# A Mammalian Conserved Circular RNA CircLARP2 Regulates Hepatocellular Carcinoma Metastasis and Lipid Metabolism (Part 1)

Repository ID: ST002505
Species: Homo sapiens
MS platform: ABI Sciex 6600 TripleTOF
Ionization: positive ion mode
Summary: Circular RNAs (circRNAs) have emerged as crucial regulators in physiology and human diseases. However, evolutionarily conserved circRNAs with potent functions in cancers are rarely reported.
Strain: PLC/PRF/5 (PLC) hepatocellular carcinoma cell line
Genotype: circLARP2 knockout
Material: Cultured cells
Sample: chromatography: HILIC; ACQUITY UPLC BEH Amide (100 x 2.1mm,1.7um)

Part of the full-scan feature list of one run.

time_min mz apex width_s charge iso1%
2.94 226.2159 2.7e6 7 - -
2.94 361.2516 2.6e6 8 1 26
2.94 240.2314 1.7e6 8 1 23
2.95 647.5017 2.0e7 8 1 47
2.95 407.2569 1.6e7 8 1 24
2.95 366.2306 1.6e7 8 1 22
2.95 582.5230 1.0e7 6 2 81
2.95 247.2414 8.7e6 8 1 20
2.95 426.2877 5.6e6 8 1 24
2.95 441.8876 5.3e6 5 2 55
2.95 723.1585 3.4e6 5 2 95
2.95 722.5238 1.8e6 6 1 49
2.97 637.4730 4.2e6 7 1 29
2.97 918.7438 2.5e6 7 1 59
2.97 631.5242 2.2e6 8 1 66
2.97 929.7764 2.1e6 7 1 29
2.97 434.2180 1.9e6 12 1 29
3.02 313.2729 1.8e6 11 1 16
3.04 388.3926 2.6e7 10 1 30
3.04 696.5066 2.7e6 5 1 48
3.06 508.3751 1.4e7 11 1 33
3.06 397.2915 1.2e7 6 1 24
3.06 353.2654 3.4e6 8 1 22
3.06 415.2354 2.2e6 8 1 21
3.07 228.1953 3.3e6 9 - -
3.07 408.3075 2.9e6 9 1 26
3.07 250.1772 2.1e6 9 1 12
3.12 431.3834 6.0e6 8 1 28
3.18 401.2825 1.7e6 11 1 25
3.25 510.3913 5.1e6 11 1 29
3.32 411.3072 2.8e7 10 1 24
3.34 466.3285 9.2e6 10 1 28
3.34 488.3104 2.1e6 10 1 26
3.39 431.3835 5.7e6 10 1 26
3.41 228.1954 2.5e6 10 1 15
3.46 391.3410 2.3e6 10 1 26
3.46 436.3989 2.0e6 10 1 28
3.46 437.3231 1.9e6 11 1 28
3.62 439.3389 2.3e6 12 1 25
3.70 398.4351 1.9e6 11 1 26
3.82 328.3205 1.8e6 10 1 21
3.87 415.2981 1.9e6 11 1 27
3.98 552.4015 1.9e6 11 1 31
4.00 339.2866 2.2e6 9 1 18
4.14 284.2941 1.1e7 9 1 20
4.14 365.3019 2.0e6 9 1 21
4.32 310.3096 4.4e6 9 1 21
4.32 332.2916 1.9e6 7 1 27
4.32 651.4024 1.8e6 9 1 39
4.54 443.2671 2.3e6 10 1 22
4.56 381.2965 6.6e6 9 1 23
4.57 558.4356 8.9e6 11 1 41
4.57 425.3225 7.0e6 7 1 23
4.61 485.5029 4.5e6 11 1 27
4.61 536.4063 2.7e6 14 1 29
4.68 256.2627 2.1e6 15 - -
4.68 336.3251 1.8e6 9 - -
4.69 492.4037 2.7e6 15 - -
4.69 611.2099 2.1e6 11 1 39
4.71 543.2228 6.7e6 10 1 30
4.71 279.1583 5.8e6 9 1 19
4.71 865.5115 3.1e6 8 1 55
4.71 301.1402 1.9e6 9 - -
4.71 663.4522 1.7e6 372 - -
4.73 209.0803 1.1e7 9 1 12
4.73 516.2623 3.0e6 11 1 41
4.73 535.2926 2.5e6 11 - -
4.74 464.3723 4.2e6 13 1 25
4.74 806.5505 1.7e6 8 - -
4.76 438.3473 3.9e6 12 - -
4.76 478.3878 2.1e6 13 - -
4.78 288.9213 3.7e6 272 - -
4.78 1110.2840 1.7e6 10 1 36
4.81 456.4401 1.4e7 9 1 28
4.90 449.3519 3.8e6 11 1 33
5.00 494.3597 4.3e6 13 1 29
5.22 441.3543 4.7e6 10 1 24
5.27 539.0730 3.1e6 11 1 46
5.32 471.1043 1.9e7 10 1 24
5.36 308.0429 2.0e6 10 1 12
5.38 417.2544 1.8e6 10 1 29
5.40 473.3171 8.9e6 10 1 31
5.40 518.3749 3.7e6 9 1 36
5.86 510.4509 1.8e6 13 1 34
5.99 606.4480 3.8e6 14 1 35
6.09 615.3666 3.5e6 11 1 44
6.09 660.4244 3.5e6 10 1 43
6.16 312.3251 2.4e6 8 1 25
6.20 697.6559 5.0e6 7 1 48
6.22 759.6262 5.7e6 7 1 52
6.22 303.3036 5.6e6 7 1 25
6.22 463.3192 3.9e6 11 1 37
6.22 268.2625 3.4e6 5 - -
6.22 482.3504 2.5e6 11 1 29
6.22 254.2469 2.4e6 6 - -
6.22 240.2313 1.9e6 7 1 22
6.22 296.2939 1.7e6 7 - -
6.23 321.3142 2.1e7 7 1 27
6.23 490.2802 2.5e6 10 1 38
6.25 422.2927 6.4e6 11 1 25
6.25 282.2783 4.2e6 11 1 19
6.28 647.5103 3.4e6 9 1 41
6.44 586.4669 3.0e6 9 1 44
6.50 513.5344 3.1e6 11 1 38
6.51 650.4741 2.2e6 11 1 40
6.53 673.5262 5.0e6 10 1 45
6.55 451.3672 2.2e6 8 1 33
6.55 360.3226 2.1e6 7 1 27
6.58 484.4713 1.5e7 9 1 36
6.60 962.6693 7.2e6 6 1 62
6.60 955.5674 6.5e6 8 1 61
6.60 939.5934 5.0e6 6 1 65
6.60 934.6381 4.9e6 6 1 62
6.76 676.4899 2.5e6 13 1 38
6.78 484.4716 8.9e6 9 1 32
6.82 566.4534 2.2e6 11 1 33
6.83 344.2942 5.0e6 6 1 25
7.09 661.5265 5.3e6 9 1 41
7.14 776.5781 1.3e7 9 1 47
7.14 798.5604 2.5e6 9 1 52
7.16 615.3666 3.0e6 31 1 47
7.16 660.4249 2.0e6 32 1 48
7.21 719.5681 4.3e6 10 1 43
7.25 736.5233 1.9e6 10 1 45
7.32 752.5205 7.2e6 10 1 46
7.35 1372.7928 3.8e6 7 1 76
7.35 1394.7749 2.2e6 7 1 62
7.37 687.5419 2.6e6 8 1 51
7.37 597.4864 2.2e6 7 1 42
7.37 701.4768 1.9e6 7 1 32
7.39 691.5369 3.6e6 6 1 34
7.46 556.5287 6.7e6 7 1 38
7.46 512.4661 2.5e6 13 1 31
7.53 623.5018 4.7e6 12 1 43
7.53 780.5387 3.4e6 14 1 33
7.53 905.5126 1.8e6 10 - -
7.60 608.4632 1.4e7 7 1 37
7.60 634.4789 5.1e6 9 1 48
7.60 662.5100 2.5e6 11 1 41
7.62 1378.7789 2.8e7 7 1 77
7.62 717.5521 2.2e7 6 1 46
7.62 1338.7865 5.4e6 7 1 75
7.62 1373.8237 4.9e6 7 1 72
7.62 1401.8555 4.8e6 7 1 87
7.62 1400.7604 4.0e6 7 1 81
7.62 712.5254 3.7e6 7 1 40
7.62 739.5339 3.7e6 7 1 41
7.62 1394.7489 3.5e6 7 1 79
7.62 690.5049 2.9e6 17 1 40
7.62 1018.6261 2.3e6 6 1 60
7.62 697.8751 1.7e6 8 2 62
7.64 339.2885 6.8e6 18 1 23
7.64 866.5880 1.9e6 15 1 64
7.64 726.5045 1.9e6 8 1 41
7.65 750.5611 5.2e6 8 1 51
7.67 838.5569 1.8e6 17 1 48
7.69 878.5670 5.2e6 8 1 49
7.69 843.5123 3.3e6 17 - -
7.69 865.4940 1.7e6 17 1 45
7.70 385.2725 3.0e6 18 1 29
7.70 442.3529 1.8e6 6 1 27
7.74 1153.7173 6.7e6 8 1 65
7.74 702.5017 6.6e6 22 - -
7.74 1175.6989 5.8e6 7 1 66
7.74 520.5073 3.5e6 10 1 37
7.74 1085.6681 3.4e6 7 1 47
7.74 682.5595 2.3e6 7 1 37
7.74 1135.7067 1.9e6 6 1 61
7.74 844.5148 1.9e6 17 - -
7.77 785.5093 1.7e6 8 1 79
7.79 803.5200 3.5e6 9 1 20
7.79 703.5078 2.9e6 18 - -
7.79 821.5296 2.6e6 12 - -
7.79 842.4449 1.7e6 10 1 59
7.79 1044.6413 1.7e6 8 1 56
7.81 556.5285 1.5e7 7 1 40
7.81 713.4971 1.2e7 7 1 53
7.81 1372.0592 8.6e6 5 1 83
7.81 638.4501 7.0e6 8 1 45
7.81 765.5104 6.8e6 8 1 46
7.81 1350.0781 3.7e6 6 1 85
7.81 694.5156 3.2e6 5 2 84
7.81 1035.2921 2.5e6 4 2 71
7.81 736.4898 2.5e6 7 1 45
7.82 759.4938 5.6e6 8 1 57
7.82 729.0091 1.7e6 8 - -
7.84 366.3721 5.7e6 6 1 29
7.84 722.5326 5.3e6 7 - -
7.84 657.5315 3.3e6 8 1 38
7.84 827.4802 3.0e6 8 1 54
7.84 688.5249 2.3e6 11 1 40
7.84 895.4677 2.1e6 8 1 43
7.86 800.5180 1.1e7 8 1 54
7.86 340.3566 6.1e6 6 1 29
7.86 573.4864 2.2e6 10 1 44
7.86 750.5021 1.8e6 16 1 66
7.87 776.5769 5.4e6 8 1 46
7.89 623.5015 6.8e6 8 1 45
7.89 1375.0220 2.2e6 5 1 107
7.89 1353.0391 1.8e6 4 1 110
